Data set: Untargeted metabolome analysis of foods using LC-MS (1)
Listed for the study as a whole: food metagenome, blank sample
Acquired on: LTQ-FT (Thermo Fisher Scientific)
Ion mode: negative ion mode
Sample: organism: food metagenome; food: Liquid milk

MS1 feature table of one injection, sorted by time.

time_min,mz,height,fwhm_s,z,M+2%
102.66,409.259,2.8e3,146,-,-
102.66,394.591,2.0e3,13,-,-
102.71,311.167,1.2e4,56,-,-
102.71,469.290,1.9e3,214,-,-
102.75,690.540,4.7e3,25,-,-
102.75,613.815,4.0e3,19,-,-
102.75,789.186,3.4e3,22,-,-
102.75,552.436,3.0e3,25,-,-
102.75,424.952,2.1e3,25,-,-
102.75,394.601,2.1e3,19,-,-
102.75,520.336,2.0e3,67,-,-
102.75,847.582,1.8e3,16,-,-
102.80,613.805,4.3e3,36,-,-
102.80,789.168,3.3e3,41,-,-
102.80,552.429,3.0e3,16,-,-
102.80,424.948,2.4e3,42,-,-
102.80,705.508,2.2e3,46,1,-
102.80,394.596,2.2e3,19,-,-
102.80,502.210,1.9e3,22,-,-
102.84,398.255,4.6e3,197,-,-
102.89,455.264,4.0e3,124,-,-
102.89,430.244,2.2e3,22,-,-
102.93,501.279,6.7e3,190,1,41
102.93,690.508,4.4e3,22,-,-
102.93,789.146,3.0e3,17,-,-
102.98,454.270,1.2e4,19,-,-
102.98,552.420,2.3e3,42,-,-
102.98,782.369,2.0e3,17,-,-
103.03,613.787,3.9e3,17,-,-
103.07,408.265,8.0e3,114,-,-
103.12,394.594,1.9e3,63,-,-
103.17,503.204,4.7e3,166,-,-
103.22,633.283,3.3e3,187,-,-
103.22,447.232,1.9e3,70,-,-
103.27,575.314,8.7e3,222,-,-
103.27,690.505,3.7e3,20,-,-
103.27,789.147,3.0e3,14,-,-
103.27,279.162,1.9e3,70,-,-
103.27,465.249,1.8e3,111,-,-
103.31,573.318,2.1e4,222,-,-
103.31,470.257,5.8e3,57,-,-
103.36,517.256,6.6e3,217,-,-
103.41,755.517,4.8e3,143,-,-
103.41,690.491,3.8e3,28,-,-
103.41,463.270,3.7e3,135,-,-
103.41,613.774,3.6e3,23,-,-
103.41,552.398,2.2e3,23,-,-
103.45,505.201,2.3e3,147,-,-
103.60,690.536,4.2e3,23,-,-
103.60,424.949,2.3e3,37,-,-
103.60,1381.008,2.2e3,20,-,-
103.69,552.424,2.4e3,44,-,-
103.74,429.241,8.1e3,79,1,-
103.84,600.336,3.8e3,135,1,-
103.84,751.558,1.9e3,135,-,-
103.98,690.516,3.8e3,20,-,-
103.98,519.253,3.0e3,193,-,-
103.98,398.255,2.2e3,73,-,-
104.03,679.538,1.1e4,149,-,-
104.03,574.322,4.2e3,152,-,-
104.03,454.270,3.3e3,12,-,-
104.08,678.545,1.2e4,146,-,-
104.08,311.167,1.1e4,44,-,-
104.08,473.266,2.2e3,228,-,-
104.13,690.500,3.3e3,30,-,-
104.18,794.466,7.1e3,233,-,-
104.18,789.151,2.6e3,21,-,-
104.18,394.584,2.0e3,41,-,-
104.23,704.560,2.6e3,113,-,-
104.23,756.519,2.3e3,154,-,-
104.28,446.239,1.8e3,21,-,-
104.33,613.780,3.4e3,24,-,-
104.53,680.542,4.6e3,143,-,-
104.58,552.433,2.7e3,12,-,-
104.58,757.513,2.0e3,138,-,-
104.68,471.269,6.3e3,228,-,-
104.68,441.259,4.8e3,195,1,33
104.72,690.543,3.5e3,32,-,-
104.72,1163.240,2.4e3,119,-,-
104.77,709.530,1.2e4,20,1,34
104.77,495.342,1.1e4,217,1,35
104.77,723.509,2.8e3,70,1,33
104.77,755.498,2.5e3,56,-,-
104.82,439.280,5.4e3,217,1,-
104.82,741.520,4.0e3,32,1,29
104.82,1164.241,2.9e3,41,1,83
104.87,804.494,1.4e4,20,1,8
104.87,519.331,1.3e4,20,1,12
104.87,565.336,8.0e3,20,-,-
104.87,597.307,6.6e3,17,1,-
104.87,583.346,5.6e3,20,-,-
104.87,701.549,5.5e3,14,-,-
104.87,719.559,4.5e3,14,1,-
104.87,613.808,4.2e3,17,-,-
104.87,408.265,3.8e3,20,-,-
104.87,297.242,3.4e3,23,1,-
104.87,747.517,3.2e3,14,1,-
104.87,747.535,2.9e3,20,-,-
104.87,1173.267,2.3e3,11,1,-
104.87,701.513,1.8e3,17,-,-
